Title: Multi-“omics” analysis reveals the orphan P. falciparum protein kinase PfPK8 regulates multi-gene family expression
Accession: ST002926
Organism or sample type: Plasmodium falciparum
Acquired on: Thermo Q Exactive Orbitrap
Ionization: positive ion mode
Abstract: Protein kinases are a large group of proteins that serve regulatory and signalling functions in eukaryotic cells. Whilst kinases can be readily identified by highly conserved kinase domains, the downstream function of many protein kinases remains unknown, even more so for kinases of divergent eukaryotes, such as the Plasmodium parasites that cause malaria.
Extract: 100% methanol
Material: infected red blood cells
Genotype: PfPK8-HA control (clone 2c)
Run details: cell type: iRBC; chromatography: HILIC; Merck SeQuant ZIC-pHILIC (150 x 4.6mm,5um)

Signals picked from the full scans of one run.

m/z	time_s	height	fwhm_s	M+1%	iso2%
876.800	424	4.9e5	70	-	-
355.063	424	1.6e5	5	-	-
778.575	424	1.6e5	14	-	-
866.583	424	1.5e5	10	-	-
797.586	424	1.4e5	17	-	-
903.819	424	1.4e5	20	-	-
606.554	425	3.3e5	43	-	-
855.578	425	2.3e5	30	-	-
838.556	426	3.3e5	20	-	-
878.574	426	2.4e5	23	-	-
884.612	426	2.0e5	12	-	-
1205.326	426	1.5e5	17	-	-
925.803	427	1.4e5	17	-	-
846.753	428	2.7e5	14	-	-
865.578	428	2.3e5	31	-	-
760.468	428	1.8e5	12	-	-
812.549	428	5.4e5	20	-	-
836.542	428	3.2e5	41	-	-
649.631	429	1.6e5	10	-	-
877.803	430	3.0e5	39	-	-
810.528	430	2.1e5	48	-	-
130.159	431	1.2e6	54	12	-
734.432	431	1.9e5	13	-	-
874.785	432	5.4e5	70	-	-
87.400	432	3.0e5	15	-	-
844.735	432	3.0e5	37	-	-
776.548	432	1.6e5	17	-	-
348.202	432	1.4e5	11	-	-
172.169	433	3.0e5	18	-	-
899.788	433	2.9e5	37	-	-
837.546	433	2.5e5	13	-	-
897.771	433	2.1e5	28	-	-
1204.327	433	1.8e5	15	-	-
587.544	433	1.4e5	8	-	-
663.575	433	1.3e5	9	-	-
1031.809	433	1.2e5	8	-	-
882.606	434	9.8e5	78	-	-
854.575	434	5.0e5	40	-	-
786.533	434	3.5e5	42	27	-
788.464	434	2.3e5	11	-	-
123.055	434	1.8e5	29	-	-
376.233	434	1.5e5	5	-	-
392.228	434	1.3e5	16	-	-
87.624	435	1.0e6	23	-	-
144.138	435	6.0e5	32	-	-
130.966	435	3.2e5	6	-	-
875.788	435	3.1e5	36	-	-
924.799	435	2.0e5	19	-	-
158.154	435	1.8e5	8	-	-
87.518	435	1.5e5	10	-	-
130.086	435	1.4e5	6	-	-
288.180	435	1.4e5	18	-	-
206.139	435	1.4e5	22	-	-
87.511	435	1.3e5	7	-	-
348.311	435	1.3e5	9	-	-
403.270	435	1.2e5	25	-	-
762.531	436	4.4e5	44	55	-
778.574	436	1.3e5	9	-	-
815.568	436	1.3e5	14	-	-
235.913	437	2.6e5	21	-	-
419.316	437	1.8e5	14	-	-
292.176	437	1.4e5	11	-	-
243.207	437	1.2e5	7	-	-
181.122	437	1.2e5	14	-	-
113.060	437	1.2e5	8	-	-
883.609	438	4.9e5	52	-	-
111.080	438	1.4e5	5	-	-
787.524	438	1.4e5	8	-	-
265.180	438	1.4e5	10	-	-
453.344	438	1.3e5	8	-	-
340.260	438	1.2e5	5	-	-
141.091	439	1.6e5	12	-	-
163.075	439	1.3e5	21	-	-
355.063	440	2.3e5	6	-	-
250.188	440	2.2e5	26	-	-
788.772	440	1.9e5	14	-	-
239.149	440	1.5e5	7	-	-
200.201	441	3.5e5	36	-	-
276.196	441	2.5e5	36	-	-
114.091	441	1.9e5	8	-	-
246.170	441	1.8e5	17	-	-
187.096	441	1.5e5	9	-	-
132.965	441	1.4e5	8	-	-
322.186	441	1.3e5	15	-	-
219.097	441	1.2e5	8	-	-
133.086	441	1.2e5	4	-	-
139.075	442	1.7e5	11	-	-
320.207	442	1.4e5	8	-	-
476.250	442	1.2e5	8	-	-
841.715	443	8.2e5	37	46	-
179.107	443	5.3e5	34	-	-
760.731	443	3.0e5	17	-	-
251.164	443	3.0e5	8	-	-
815.863	443	1.4e5	8	-	-
212.149	443	1.2e5	7	-	-
169.086	444	5.1e5	74	-	-
843.729	444	4.2e5	41	-	-
334.186	444	3.7e5	45	-	-
829.714	444	3.4e5	21	55	-
362.217	444	2.5e5	22	-	-
530.282	444	1.8e5	12	-	-
90.185	444	1.3e5	12	-	-
87.511	444	1.3e5	4	-	-
814.558	445	2.2e5	52	-	-
318.191	446	2.8e5	36	-	-
87.518	446	1.9e5	7	-	-
239.106	446	1.6e5	21	-	-
813.845	446	1.6e5	22	-	-
239.128	446	1.4e5	20	-	-
839.562	448	1.3e5	15	-	-
232.154	451	2.3e5	33	-	-
400.244	452	1.5e5	8	-	-
156.175	452	1.2e5	12	-	-
403.271	452	1.2e5	13	-	-
149.023	453	1.1e6	44	11	-
123.080	453	2.3e5	13	-	-
760.442	453	1.7e5	11	-	-
90.185	453	1.7e5	8	-	-
123.092	453	1.3e5	11	-	-
801.684	455	1.0e6	32	54	-
90.409	455	8.3e5	34	-	-
90.633	455	4.9e5	37	-	-
90.521	455	4.1e5	34	-	-
800.674	455	3.8e5	22	-	-
437.410	455	2.9e5	24	21	-
87.518	455	2.5e5	12	-	-
90.745	455	2.3e5	34	-	-
87.294	455	1.2e5	7	-	-
217.107	456	3.6e5	37	-	-
839.699	456	3.0e5	35	54	-
810.660	456	1.3e5	8	-	-
313.176	456	1.3e5	11	-	-
144.982	457	1.3e6	111	4	-
195.065	457	5.7e5	14	-	-
192.138	457	2.9e5	34	16	-
262.165	457	2.3e5	34	-	-
233.915	457	2.2e5	9	-	-
248.149	457	2.2e5	35	-	-
278.160	457	1.8e5	13	-	-
828.703	457	1.7e5	25	-	-
90.185	457	1.7e5	8	-	-
153.091	457	1.6e5	6	-	-
220.118	457	1.6e5	4	-	-
139.075	457	1.5e5	9	-	-
799.669	458	8.0e5	24	-	-
757.622	458	4.9e5	12	-	-
734.621	458	3.7e5	15	-	-
216.179	458	3.7e5	13	-	-
773.653	458	2.7e5	15	-	-
290.160	458	2.5e5	35	-	-
173.117	458	2.2e5	9	-	-
90.406	458	1.5e5	33	-	-
175.096	458	1.4e5	10	-	-
103.955	458	1.3e5	12	-	-
759.637	459	1.1e6	13	43	-
809.653	459	2.3e5	11	-	-
177.055	459	1.7e5	18	-	-
157.086	460	2.1e5	8	-	-
166.097	460	1.2e5	4	-	-
300.202	460	1.2e5	12	-	-
122.096	461	1.4e6	26	11	-
827.699	461	3.7e5	34	-	-
312.217	461	3.0e5	9	-	-
619.479	461	1.9e5	8	-	-
758.625	461	1.8e5	13	-	-
831.696	461	1.6e5	4	-	-
207.124	461	1.5e5	6	-	-
246.133	461	1.5e5	5	-	-
256.176	461	1.4e5	14	-	-
332.206	461	1.3e5	12	-	-
323.233	461	1.2e5	10	-	-
199.097	461	1.2e5	7	-	-
717.590	462	1.2e6	10	53	12
195.123	462	7.6e5	10	-	-
218.139	462	5.9e5	7	-	-
183.102	462	3.6e5	8	-	-
250.118	462	3.5e5	73	-	-
378.212	462	3.5e5	37	-	-
171.101	462	3.5e5	34	-	-
234.134	462	3.1e5	44	-	-
129.102	462	2.9e5	12	-	-
230.175	462	2.5e5	10	-	-
313.249	462	2.5e5	17	-	-
715.573	462	2.5e5	4	-	-
389.292	462	2.4e5	4	-	-
201.160	462	2.3e5	5	-	-
175.892	462	2.2e5	6	-	-
184.075	462	2.0e5	8	-	-
745.621	462	1.8e5	11	-	-
184.066	462	1.5e5	9	-	-
109.101	462	1.5e5	8	-	-
97.065	462	1.3e5	23	-	-
774.659	462	1.3e5	9	-	-
127.112	462	1.3e5	7	-	-
170.154	462	1.3e5	13	-	-
165.113	462	1.3e5	7	-	-
661.517	462	1.2e5	5	-	-
198.149	463	8.0e5	10	16	-
138.091	463	7.8e5	7	-	-
195.149	463	6.2e5	5	-	-
